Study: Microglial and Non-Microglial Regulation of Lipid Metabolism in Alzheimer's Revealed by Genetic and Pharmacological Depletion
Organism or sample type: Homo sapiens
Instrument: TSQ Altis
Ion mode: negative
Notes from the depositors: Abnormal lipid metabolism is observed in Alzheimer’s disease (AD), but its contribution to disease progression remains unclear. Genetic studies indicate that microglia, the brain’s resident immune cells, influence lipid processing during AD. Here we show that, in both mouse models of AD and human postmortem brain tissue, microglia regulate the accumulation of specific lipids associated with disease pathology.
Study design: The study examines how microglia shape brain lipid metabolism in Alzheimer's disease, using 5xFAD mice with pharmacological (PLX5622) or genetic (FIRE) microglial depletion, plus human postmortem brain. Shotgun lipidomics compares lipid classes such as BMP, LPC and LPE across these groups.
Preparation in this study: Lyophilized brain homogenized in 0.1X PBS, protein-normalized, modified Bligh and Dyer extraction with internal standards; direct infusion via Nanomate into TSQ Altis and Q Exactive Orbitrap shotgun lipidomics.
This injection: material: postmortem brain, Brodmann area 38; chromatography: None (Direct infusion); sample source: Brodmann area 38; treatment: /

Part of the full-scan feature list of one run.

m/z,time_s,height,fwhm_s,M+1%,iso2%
661.7,34,6.4e4,18,-,-
663.2,34,5.2e4,9,-,-
923.2,34,4.9e4,6,-,-
707.8,34,3.9e4,7,-,-
995.2,34,3.7e4,10,92,-
989.1,34,3.5e4,18,-,-
965.2,34,3.0e4,11,-,-
654.6,35,8.0e4,15,-,-
713.2,35,7.8e4,4,-,-
651.2,35,6.8e4,16,-,-
691.2,35,6.7e4,6,-,-
828.9,35,6.4e4,6,-,-
618.3,35,5.1e4,13,-,-
897.4,35,5.0e4,14,-,-
947.3,35,3.8e4,5,-,-
712.2,36,7.9e4,14,-,-
976.3,36,5.3e4,17,-,-
968.9,36,4.9e4,3,-,-
987.5,36,4.4e4,6,-,-
967.1,36,4.2e4,10,-,-
998.5,36,3.9e4,12,-,-
937.1,36,3.9e4,16,-,-
978.1,36,3.7e4,14,-,-
953.4,36,3.4e4,6,-,-
898.7,37,6.6e4,18,-,-
650.8,37,6.3e4,9,-,-
663.8,37,5.9e4,4,-,-
933.5,37,5.6e4,18,-,-
669.9,37,5.4e4,3,-,-
954.9,37,4.6e4,21,78,-
620.5,38,9.1e4,14,-,-
720.8,38,8.2e4,7,-,-
926.8,38,5.8e4,16,-,-
705.6,38,4.8e4,10,-,-
950.0,38,4.8e4,10,-,-
659.4,38,8.5e4,22,-,-
914.8,38,7.5e4,9,58,-
681.2,38,7.0e4,16,-,-
928.2,38,5.8e4,7,-,-
603.7,38,5.7e4,3,-,-
945.1,38,5.2e4,6,-,-
944.0,38,4.5e4,9,-,-
939.7,38,3.8e4,13,-,-
800.2,39,9.9e4,6,-,-
802.9,39,8.7e4,6,-,-
674.8,39,7.5e4,14,-,-
639.9,39,6.7e4,10,-,-
946.4,39,5.1e4,6,-,-
665.1,40,1.0e5,8,-,-
619.5,40,9.9e4,9,-,-
615.0,40,9.1e4,27,-,-
634.4,40,6.4e4,4,-,-
911.1,40,5.6e4,8,-,-
707.5,40,5.3e4,9,-,-
987.8,40,4.6e4,5,-,-
935.3,40,4.6e4,14,-,-
992.9,40,2.5e4,8,-,-
732.6,41,1.2e5,9,62,-
715.3,41,8.8e4,10,-,-
616.2,41,7.1e4,19,-,-
668.1,41,6.7e4,14,-,-
909.3,41,6.7e4,13,74,-
629.7,42,7.3e4,6,-,-
660.6,42,6.6e4,8,-,-
959.9,42,5.5e4,6,-,-
664.6,42,5.4e4,7,-,-
662.8,42,5.0e4,11,-,-
951.9,42,5.0e4,25,-,-
962.9,42,5.0e4,13,-,-
975.3,42,4.8e4,18,-,-
990.0,42,4.8e4,6,-,-
996.2,42,3.6e4,2,-,-
949.2,42,3.6e4,9,-,-
857.3,42,6.8e4,6,-,-
635.3,42,6.8e4,14,-,-
638.4,42,6.5e4,6,-,-
640.8,42,5.6e4,5,-,-
636.6,42,5.0e4,10,-,-
941.6,42,4.7e4,19,-,-
897.0,42,3.4e4,13,-,-
612.1,43,8.4e4,21,-,-
893.4,43,7.5e4,5,-,-
622.1,43,7.5e4,8,-,-
675.6,43,6.9e4,14,-,-
670.1,43,6.2e4,6,-,-
901.9,43,4.5e4,10,-,-
994.3,43,4.2e4,5,-,-
659.0,44,7.5e4,5,-,-
878.9,44,6.8e4,5,-,-
642.5,44,5.2e4,11,-,-
650.5,44,5.2e4,9,-,-
951.4,44,4.8e4,3,-,-
963.5,44,4.6e4,7,-,-
608.5,44,4.1e4,3,-,-
656.3,45,8.1e4,6,-,-
639.4,45,6.3e4,10,-,-
646.2,45,6.2e4,8,-,-
607.7,45,6.0e4,5,-,-
927.0,45,5.5e4,4,-,-
936.1,45,3.7e4,6,-,-
648.1,46,8.1e4,12,-,-
621.9,46,6.5e4,9,-,-
643.8,46,6.1e4,14,-,-
945.4,46,3.5e4,5,-,-
996.8,46,3.4e4,22,-,-
714.1,47,9.5e4,6,-,-
680.3,47,7.3e4,18,-,-
637.4,47,6.0e4,12,-,-
704.8,47,9.0e4,18,-,-
705.5,47,9.0e4,14,-,-
644.2,47,6.6e4,11,-,-
867.3,47,6.1e4,10,-,-
871.4,47,5.2e4,10,-,-
959.5,47,4.9e4,14,-,-
956.7,47,4.3e4,31,-,-
982.4,47,4.0e4,10,-,-
713.5,48,9.3e4,24,-,-
714.8,48,8.7e4,6,-,-
615.5,48,8.2e4,5,-,-
882.1,48,5.5e4,6,-,-
608.0,49,6.1e4,10,-,-
985.7,49,5.7e4,5,-,-
948.9,49,5.5e4,19,-,-
923.6,49,5.0e4,9,-,-
966.3,49,4.4e4,13,-,-
761.9,50,1.1e5,7,-,-
674.7,50,8.0e4,10,-,-
616.3,50,7.8e4,7,-,-
617.5,50,6.2e4,7,-,-
964.9,50,6.2e4,21,-,-
639.0,51,7.3e4,25,-,-
999.4,51,4.9e4,4,-,-
829.9,51,4.4e4,6,-,-
868.8,52,7.8e4,17,-,-
623.4,52,6.7e4,8,-,-
625.2,52,5.5e4,18,-,-
612.7,52,5.1e4,6,-,-
969.5,52,3.9e4,14,-,-
698.2,53,8.9e4,8,-,-
614.0,53,8.3e4,5,-,-
668.9,53,7.5e4,13,-,-
948.6,53,4.9e4,6,-,-
929.4,53,4.6e4,5,-,-
997.9,53,3.9e4,9,-,-
972.7,53,3.4e4,9,-,-
617.0,54,6.8e4,14,-,-
654.6,54,6.3e4,11,-,-
950.6,54,6.0e4,12,76,-
895.5,54,3.9e4,16,-,-
706.8,55,6.1e4,9,-,-
692.2,55,5.2e4,14,-,-
626.7,55,6.9e4,6,-,-
661.9,56,6.5e4,6,-,-
